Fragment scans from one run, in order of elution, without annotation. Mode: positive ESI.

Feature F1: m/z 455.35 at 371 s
133.086; 12
133.101; 4
135.117; 4
189.163; 30
207.174; 100
215.143; 7
229.158; 64
231.174; 8
233.153; 40
247.169; 26
419.331; 6
437.341; 50
455.351; 39

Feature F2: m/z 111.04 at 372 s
102.957; 100

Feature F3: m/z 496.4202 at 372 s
133.086; 100
177.112; 23
195.122; 5
239.148; 5
283.175; 13

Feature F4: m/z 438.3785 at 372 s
133.086; 100
151.096; 7
177.112; 14
195.123; 6
239.149; 31
415.184; 8

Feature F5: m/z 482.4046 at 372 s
133.086; 100
177.112; 24
195.122; 5
239.149; 6
283.175; 12

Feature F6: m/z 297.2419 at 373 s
101.024; 56
107.086; 88
109.101; 82
111.044; 79
111.117; 39
119.086; 45
121.065; 54
121.101; 100
123.117; 53
135.080; 83
135.117; 73
149.096; 51
149.132; 38
153.091; 40
219.210; 62
243.210; 63
261.221; 47
279.231; 49

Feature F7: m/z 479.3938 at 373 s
133.086; 100
137.000; 5
163.015; 18
177.112; 11
191.010; 65
219.005; 57
237.016; 7
247.073; 5
275.067; 9
293.077; 9
297.009; 5
415.186; 17
433.146; 8
447.345; 5
451.162; 5

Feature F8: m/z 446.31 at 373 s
125.060; 6
179.070; 37
197.081; 6
207.065; 100
225.075; 23
281.138; 11

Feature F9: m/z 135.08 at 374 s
105.045; 4
107.049; 100
107.086; 19
135.080; 71

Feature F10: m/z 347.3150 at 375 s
107.070; 13
133.086; 50
151.096; 100

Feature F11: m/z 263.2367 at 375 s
105.070; 18
107.086; 25
109.101; 100
119.086; 23
121.101; 44
123.117; 39
133.101; 45
135.117; 27
137.132; 17
147.117; 29
149.132; 28
161.132; 40
163.148; 22
165.164; 22
175.148; 25
189.164; 21
245.226; 99
263.236; 100

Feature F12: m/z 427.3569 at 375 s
105.070; 28
109.101; 64
121.101; 35
123.117; 36
133.101; 31
135.117; 44
145.101; 46
147.117; 56
157.101; 34
159.117; 61
161.132; 41
173.132; 35
185.133; 30
241.195; 38
381.350; 100
391.339; 29
409.348; 64
427.355; 60

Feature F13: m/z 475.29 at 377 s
123.008; 12
141.018; 51
159.029; 54
169.013; 69
187.023; 100
215.018; 21
225.075; 5
243.086; 4

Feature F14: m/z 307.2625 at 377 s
107.086; 18
109.101; 100
119.086; 9
121.101; 23
123.117; 55
133.101; 14
135.117; 18
137.132; 20
147.116; 11
149.132; 12
159.117; 10
161.132; 10
163.148; 11
173.132; 12
187.148; 9
243.210; 15
261.221; 15
307.262; 19

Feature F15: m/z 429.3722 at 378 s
105.070; 28
107.086; 28
109.101; 42
121.101; 28
123.117; 24
133.101; 28
135.117; 32
145.101; 32
147.117; 38
157.101; 42
159.117; 34
161.132; 25
187.148; 25
239.179; 30
253.195; 44
383.368; 33
393.351; 100
411.363; 56

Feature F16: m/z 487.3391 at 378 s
423.325; 34
469.331; 100

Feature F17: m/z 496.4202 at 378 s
133.086; 100
177.112; 23
195.122; 6
239.148; 5
283.175; 12

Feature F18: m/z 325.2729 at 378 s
107.086; 12
109.101; 31
119.086; 5
121.101; 13
123.117; 16
135.117; 16
137.132; 9
141.127; 5
149.132; 8
153.127; 14
159.117; 5
163.148; 5
173.132; 5
181.159; 5
279.268; 7
289.252; 6
307.263; 21
325.271; 100

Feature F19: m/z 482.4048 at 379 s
117.091; 4
133.086; 100
177.112; 20
195.122; 4
239.149; 4
283.175; 7

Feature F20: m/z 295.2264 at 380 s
105.070; 25
107.086; 35
109.102; 48
111.081; 20
119.086; 36
121.101; 39
123.117; 20
125.096; 30
133.101; 56
135.117; 35
147.116; 35
149.133; 30
151.112; 36
161.132; 29
165.127; 53
179.143; 35
277.216; 100
295.228; 77

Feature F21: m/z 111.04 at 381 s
106.015; 100

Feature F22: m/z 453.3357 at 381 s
133.086; 6
139.075; 4
163.111; 14
175.112; 11
187.148; 6
189.163; 5
205.158; 100
207.174; 4
215.143; 16
219.174; 4
229.158; 62
231.174; 4
233.153; 79
247.169; 19
435.325; 59
453.336; 84

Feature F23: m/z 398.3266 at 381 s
100.076; 20
109.101; 9
121.065; 11
140.071; 21
154.086; 8
170.081; 15
252.268; 18
263.235; 8
264.268; 64
265.252; 48
282.279; 39
300.290; 24
332.295; 17
344.294; 15
350.305; 10
362.305; 52
380.315; 100
398.326; 41

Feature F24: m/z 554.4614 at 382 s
111.117; 4
117.091; 4
133.086; 100
177.112; 20
327.201; 4

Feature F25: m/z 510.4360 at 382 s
103.039; 5
133.086; 100
177.112; 24
195.123; 5
239.148; 5
283.175; 13
411.327; 5
429.336; 20
457.330; 4

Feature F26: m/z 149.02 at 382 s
105.034; 77
121.029; 16
131.049; 4
149.023; 100

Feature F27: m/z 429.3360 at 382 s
105.070; 33
107.086; 56
109.101; 80
121.101; 70
123.117; 41
133.101; 36
135.117; 100
137.059; 58
147.117; 43
149.132; 44
157.101; 40
159.117; 40
163.148; 42
229.159; 28
253.194; 29
393.354; 64
411.323; 33
411.362; 39

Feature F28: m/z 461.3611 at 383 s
107.086; 5
109.065; 7
109.101; 6
135.117; 7
153.091; 100
179.107; 8
275.272; 7
415.183; 7
415.357; 16
425.341; 4
443.352; 18

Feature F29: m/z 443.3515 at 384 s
107.086; 5
109.101; 7
121.101; 5
133.101; 5
135.117; 5
147.117; 6
149.132; 4
173.096; 4
183.117; 5
201.127; 7
267.176; 4
285.185; 6
343.298; 6
379.338; 6
389.322; 4
407.330; 21
425.341; 18
443.351; 100

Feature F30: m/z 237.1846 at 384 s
105.070; 2
107.086; 38
109.065; 3
109.101; 8
121.101; 8
123.117; 4
125.096; 3
127.112; 2
135.080; 2
135.117; 7
139.112; 3
153.127; 4
167.106; 3
181.123; 9
209.190; 34
219.211; 4
226.829; 2
237.185; 100

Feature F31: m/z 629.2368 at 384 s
133.086; 12
189.016; 5
261.110; 100
396.368; 5
409.125; 61
507.197; 38
629.237; 83

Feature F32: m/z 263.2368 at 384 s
105.070; 9
107.086; 10
109.101; 50
119.086; 12
121.101; 32
123.117; 24
133.101; 28
135.117; 23
137.132; 10
147.117; 34
149.132; 11
161.132; 27
163.148; 10
175.148; 13
179.180; 10
217.075; 7
245.226; 89
263.237; 100

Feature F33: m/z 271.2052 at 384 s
109.101; 13
119.924; 3
147.080; 24
155.085; 6
189.127; 4
197.132; 6
229.159; 8
230.933; 4
253.195; 6
253.253; 7
271.206; 100

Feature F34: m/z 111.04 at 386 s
100.014; 100

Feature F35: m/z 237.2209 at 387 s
107.086; 100
109.101; 38
111.044; 10
111.081; 9
111.117; 16
121.101; 53
123.117; 31
125.096; 9
135.080; 5
135.117; 72
137.132; 23
139.112; 7
149.132; 55
153.091; 13
163.148; 34
177.164; 12
219.210; 90
237.221; 94

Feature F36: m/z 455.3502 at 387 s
107.086; 5
109.101; 9
111.081; 6
119.086; 6
121.101; 12
123.117; 15
135.117; 12
137.132; 8
199.148; 5
231.210; 7
243.210; 8
245.226; 100
269.226; 21
299.200; 6
325.288; 29
409.346; 6
437.343; 8
455.354; 22

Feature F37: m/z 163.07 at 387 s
105.034; 100
107.086; 7
116.966; 9
139.982; 34
145.064; 6

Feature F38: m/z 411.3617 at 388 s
109.101; 11
133.101; 7
135.117; 8
145.101; 8
147.117; 7
157.101; 24
159.117; 16
171.117; 7
175.112; 8
185.132; 9
197.132; 8
199.148; 10
211.148; 12
229.159; 9
239.179; 8
253.195; 11
393.351; 62
411.361; 100

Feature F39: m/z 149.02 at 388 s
105.034; 70
121.029; 16
131.049; 4
149.023; 100

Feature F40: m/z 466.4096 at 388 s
133.086; 100
151.096; 6
177.112; 15
195.123; 7
239.148; 33

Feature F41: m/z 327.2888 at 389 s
107.086; 21
109.101; 100
111.117; 77
113.096; 19
121.101; 37
123.117; 68
125.132; 18
133.101; 20
135.117; 40
137.132; 36
147.117; 16
149.132; 24
161.133; 20
175.148; 21
177.163; 18
191.179; 15
263.273; 22
291.268; 32

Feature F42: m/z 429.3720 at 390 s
109.101; 15
123.117; 11
133.101; 10
135.117; 13
145.101; 13
147.117; 11
157.101; 29
159.117; 24
173.132; 11
175.112; 19
185.132; 11
199.148; 17
211.148; 12
229.159; 15
253.194; 16
393.351; 67
411.362; 65
429.375; 100

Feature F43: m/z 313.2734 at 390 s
103.076; 7
107.086; 2
109.101; 32
111.117; 5
117.091; 2
121.101; 2
123.117; 17
125.133; 2
137.096; 5
137.132; 5
149.132; 2
151.148; 2
165.091; 2
169.121; 2
183.102; 4
239.237; 6
257.247; 15
313.274; 100

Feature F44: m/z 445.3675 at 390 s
107.086; 21
109.101; 34
119.086; 19
121.101; 32
123.117; 20
133.101; 26
135.117; 22
147.117; 25
149.133; 20
159.116; 25
161.132; 18
191.106; 33
269.189; 29
359.028; 21
381.352; 27
391.334; 27
409.347; 60
427.358; 100

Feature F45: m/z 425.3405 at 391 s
109.102; 52
133.101; 42
135.117; 41
143.086; 38
145.101; 42
157.101; 38
161.132; 36
183.117; 46
185.132; 49
197.133; 44
199.148; 60
213.164; 39
225.163; 40
239.179; 72
285.184; 38
379.337; 100
407.331; 44
425.345; 83

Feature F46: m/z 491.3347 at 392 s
113.024; 11
169.086; 6
211.094; 100
445.170; 6
463.181; 7
491.329; 12

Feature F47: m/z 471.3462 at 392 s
107.086; 10
109.101; 16
121.101; 14
133.101; 16
135.117; 13
137.132; 11
147.116; 38
161.132; 84
189.164; 15
191.179; 61
203.179; 17
351.304; 11
369.315; 33
383.331; 12
393.314; 13
411.325; 100
435.325; 18
453.336; 19

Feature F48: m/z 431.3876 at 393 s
107.086; 39
109.101; 46
121.101; 32
133.101; 38
135.117; 34
145.101; 36
147.117; 62
149.132; 26
159.117; 47
161.132; 50
173.132; 27
199.148; 26
213.164; 28
241.195; 40
247.241; 27
255.210; 36
395.369; 100
413.386; 33

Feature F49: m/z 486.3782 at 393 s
107.086; 8
109.102; 10
111.117; 10
121.101; 8
123.117; 7
125.096; 21
133.101; 10
147.117; 7
149.132; 8
153.092; 6
163.148; 7
171.101; 29
189.112; 100
245.226; 20
263.237; 8

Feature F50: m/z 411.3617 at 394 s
109.101; 12
133.101; 8
135.117; 8
145.101; 11
147.116; 8
157.101; 21
159.117; 30
171.116; 10
173.132; 9
175.111; 8
177.127; 11
197.132; 8
211.148; 12
225.163; 8
239.179; 8
253.195; 13
393.351; 60
411.361; 100

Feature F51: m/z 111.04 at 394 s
102.956; 100
104.082; 61

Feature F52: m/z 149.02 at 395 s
105.034; 77
121.028; 16
131.049; 4
149.023; 100

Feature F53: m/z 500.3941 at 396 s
121.065; 100
133.086; 81
135.081; 4
144.066; 6
147.080; 11
162.076; 4
165.091; 74
177.112; 8
209.117; 22
271.154; 5
289.252; 21
315.179; 26
333.278; 20
500.393; 9

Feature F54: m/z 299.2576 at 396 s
105.070; 33
107.086; 36
109.101; 100
111.117; 55
119.086; 56
121.101; 45
123.081; 33
123.117; 51
133.101; 95
135.117; 36
137.096; 25
137.132; 24
147.117; 64
149.132; 25
151.111; 26
161.132; 56
175.148; 31
245.226; 40

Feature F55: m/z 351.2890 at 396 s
107.086; 12
109.101; 18
119.086; 9
121.101; 9
123.117; 14
133.101; 25
135.117; 10
147.117; 21
161.132; 17
175.148; 19
189.163; 16
193.122; 15
207.138; 11
221.153; 12
235.169; 10
287.273; 10
305.283; 14
333.278; 100

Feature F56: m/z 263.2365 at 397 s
105.070; 14
107.086; 16
109.101; 54
119.085; 21
121.101; 34
123.117; 29
133.101; 30
135.117; 25
137.133; 12
147.117; 25
149.132; 21
161.132; 28
163.148; 19
165.164; 14
175.148; 18
189.163; 17
245.226; 90
263.236; 100

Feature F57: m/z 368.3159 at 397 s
109.102; 5
111.117; 6
121.065; 14
121.101; 5
133.101; 4
142.159; 5
165.091; 4
183.101; 11
291.267; 10
308.294; 30
326.305; 100
326.342; 5
333.278; 5
350.305; 5
368.312; 34

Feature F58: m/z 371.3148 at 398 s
107.086; 42
109.101; 100
111.117; 28
121.101; 91
123.117; 56
125.096; 26
135.117; 82
137.133; 24
139.112; 36
149.132; 56
163.148; 39
177.164; 30
181.158; 25
184.073; 30
285.010; 74
289.288; 36
317.283; 34
335.294; 34

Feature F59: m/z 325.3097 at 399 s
107.086; 52
109.101; 69
111.081; 25
111.117; 42
121.101; 100
123.117; 37
125.096; 34
135.117; 83
139.112; 32
149.132; 82
153.127; 28
163.148; 53
167.143; 15
177.164; 34
191.180; 20
205.195; 18
219.210; 18
289.288; 29

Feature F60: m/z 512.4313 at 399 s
108.081; 6
110.096; 9
111.081; 8
120.081; 10
121.065; 10
126.092; 25
138.091; 100
139.075; 16
156.102; 71
174.112; 26
476.409; 5
494.419; 54
512.430; 28

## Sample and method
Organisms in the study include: Homo sapiens, Felis catus
MS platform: qExactive
Sample: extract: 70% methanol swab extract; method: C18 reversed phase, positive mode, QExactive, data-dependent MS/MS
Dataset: Fermentation Festival Samples GNPS
